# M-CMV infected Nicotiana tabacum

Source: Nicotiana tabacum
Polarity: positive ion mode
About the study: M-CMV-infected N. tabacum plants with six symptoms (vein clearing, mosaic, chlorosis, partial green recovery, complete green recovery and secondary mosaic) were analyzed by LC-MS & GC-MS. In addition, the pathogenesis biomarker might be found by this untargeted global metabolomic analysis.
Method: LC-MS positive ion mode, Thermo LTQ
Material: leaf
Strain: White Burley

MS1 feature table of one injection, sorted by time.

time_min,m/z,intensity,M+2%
0.65,822.2,2.4e4,-
0.65,284.2,2.4e4,-
0.65,966.5,2.4e4,-
0.65,908.4,2.2e4,-
0.65,606.0,2.2e4,-
0.65,985.7,2.1e4,-
0.65,991.4,2.1e4,-
0.65,607.9,2.0e4,-
0.65,982.7,2.0e4,-
0.65,641.9,1.9e4,-
0.65,874.6,1.9e4,-
0.65,915.0,1.9e4,-
0.65,976.6,1.8e4,-
0.65,663.6,1.8e4,-
0.65,963.0,1.8e4,-
0.65,221.2,1.8e4,-
0.65,938.6,1.7e4,-
0.65,949.5,1.7e4,-
0.65,816.7,1.7e4,-
0.65,713.8,1.5e4,-
0.65,806.9,1.5e4,-
0.65,521.9,1.5e4,-
0.65,919.6,1.4e4,-
0.65,929.8,1.4e4,-
0.65,304.2,5.9e4,-
0.65,263.2,4.5e4,-
0.65,488.0,2.2e4,-
0.65,913.7,1.5e4,-
0.66,243.2,5.3e4,-
0.66,184.1,4.9e4,-
0.67,321.0,4.2e4,-
0.67,320.0,3.8e4,-
0.67,130.1,3.1e4,-
0.67,277.2,2.9e4,-
0.67,305.4,1.9e4,-
0.68,201.3,7.6e4,-
0.68,306.2,6.0e4,-
0.68,371.0,1.7e4,-
0.68,368.0,6.6e4,-
0.68,338.3,5.2e4,-
0.68,152.1,4.6e4,-
0.68,290.2,3.4e4,-
0.68,411.4,3.2e4,11
0.68,172.1,2.3e4,-
0.68,376.0,2.2e4,-
0.68,296.0,1.9e4,-
0.68,289.2,1.7e4,-
0.68,251.1,1.5e4,-
0.69,367.3,5.4e4,-
0.69,212.9,5.2e4,-
0.69,331.3,3.8e4,-
0.69,392.1,2.3e4,-
0.69,366.5,2.3e4,-
0.69,313.9,2.2e4,-
0.69,299.2,1.6e4,-
0.70,220.0,5.1e4,-
0.70,194.3,4.8e4,-
0.70,166.1,4.7e4,-
0.70,177.1,4.3e4,-
0.70,343.0,3.1e4,-
0.70,246.3,2.8e4,-
0.70,342.2,2.7e4,-
0.70,377.2,2.0e4,-
0.70,328.0,1.7e4,-
0.70,141.1,1.5e4,-
0.71,309.3,5.9e4,-
0.71,228.1,4.7e4,-
0.71,97.0,3.3e4,-
0.71,384.8,2.1e4,-
0.71,212.2,2.0e4,-
0.71,391.3,2.2e4,-
0.71,159.0,2.2e4,-
0.71,390.2,1.4e4,-
0.72,310.2,4.0e4,-
0.72,298.2,2.8e4,-
0.72,146.1,2.5e4,-
0.72,91.9,1.6e4,-
0.73,100.0,5.4e4,-
0.73,129.0,4.8e4,-
0.73,127.1,4.1e4,-
0.73,101.0,2.9e4,-
0.73,143.1,2.2e4,-
0.73,360.2,6.1e4,-
0.73,246.3,3.0e4,-
0.73,110.1,2.6e4,-
0.73,111.0,2.3e4,-
0.73,247.2,1.9e4,-
0.73,125.0,1.9e4,-
0.73,165.1,1.7e4,-
0.74,296.1,1.9e4,-
0.74,372.3,1.8e4,-
0.74,252.1,1.7e4,-
0.74,376.3,1.5e4,-
0.75,394.0,1.8e4,-
0.75,532.2,5.0e4,-
0.75,416.2,2.4e4,-
0.76,850.0,5.9e4,7
0.76,308.0,5.8e4,-
0.76,234.1,4.9e4,-
0.76,269.1,3.2e4,-
0.76,222.2,2.7e4,-
0.76,789.6,1.6e4,-
0.76,255.1,5.5e4,-
0.76,370.1,3.3e4,-
0.76,107.0,2.1e4,-
0.76,439.3,1.7e4,-
0.76,369.4,1.7e4,-
0.76,268.3,1.5e4,-
0.77,161.1,2.9e4,-
0.77,390.4,1.5e4,-
0.78,171.2,3.5e4,-
0.79,309.9,2.6e4,-
0.79,372.2,1.4e4,-
0.80,401.8,5.3e4,-
0.80,224.2,2.9e4,-
0.80,215.1,2.1e4,-
0.80,184.1,5.1e4,-
0.80,401.0,2.8e4,-
0.80,302.1,2.4e4,-
0.80,241.4,1.8e4,-
0.80,240.1,1.5e4,-
0.80,303.4,1.4e4,-
0.82,295.3,1.8e4,-
0.82,474.9,2.3e4,24
0.82,522.1,2.3e4,22
0.82,589.8,1.6e4,-
0.83,335.2,4.4e4,-
0.83,247.9,4.3e4,-
0.83,218.1,1.5e4,-
0.84,269.1,2.2e4,-
0.84,265.3,1.7e4,-
0.85,306.2,2.0e4,-
0.86,133.0,6.9e4,-
0.86,182.1,5.7e4,-
0.86,206.1,4.3e4,-
0.86,138.0,2.9e4,-
0.86,190.1,2.2e4,-
0.86,362.2,1.5e4,-
0.86,264.2,5.0e4,-
0.86,444.8,3.3e4,-
0.86,684.2,2.2e4,-
0.86,266.1,1.7e4,-
0.88,472.6,5.2e4,-
0.88,267.2,3.2e4,-
0.88,436.9,2.4e4,-
0.88,249.0,1.9e4,-
0.88,320.0,1.3e4,-
0.89,167.0,4.7e4,-
0.89,203.1,2.6e4,-
0.89,285.4,1.9e4,-
0.89,441.0,1.4e4,-
0.89,456.9,1.4e4,-
0.90,340.2,6.3e4,-
0.90,157.0,5.7e4,-
0.90,162.2,3.2e4,-
0.90,245.2,1.4e4,-
0.90,325.1,1.7e4,-
0.90,610.2,1.4e4,-
0.91,208.3,1.9e4,-
0.91,368.8,1.7e4,-
0.92,270.9,3.9e4,-
0.92,209.1,3.0e4,-
0.92,316.0,1.5e4,-
0.92,91.0,7.0e4,-
0.92,413.9,3.1e4,-
0.92,217.1,2.5e4,-
0.92,684.2,1.4e4,-
0.93,132.1,5.0e4,-
0.93,284.1,3.8e4,-
0.94,303.1,3.4e4,-
0.94,212.1,2.4e4,-
0.94,341.2,1.9e4,-
0.94,247.3,1.4e4,-
0.94,246.2,3.7e4,-
0.94,291.9,2.4e4,-
0.94,122.1,1.8e4,-
0.95,88.0,2.6e4,-
0.95,179.1,2.3e4,-
0.95,197.2,1.5e4,-
0.96,487.1,5.8e4,-
0.96,191.0,3.5e4,-
0.96,395.2,1.8e4,-
0.97,220.1,5.4e4,-
0.97,395.9,4.0e4,5
0.97,234.2,3.9e4,-
0.97,300.1,3.4e4,-
0.97,196.0,3.0e4,-
0.97,178.0,1.5e4,-
0.98,95.9,3.8e4,-
0.98,396.2,2.6e4,8
0.98,782.4,1.6e4,11
0.98,253.0,1.4e4,-
0.99,174.1,3.0e4,-
0.99,233.2,1.7e4,-
0.99,846.2,1.4e4,-
0.99,219.1,4.7e4,-
1.01,346.1,2.6e4,-
1.01,100.1,3.3e4,-
1.01,217.1,2.9e4,-
1.02,298.1,1.4e4,-
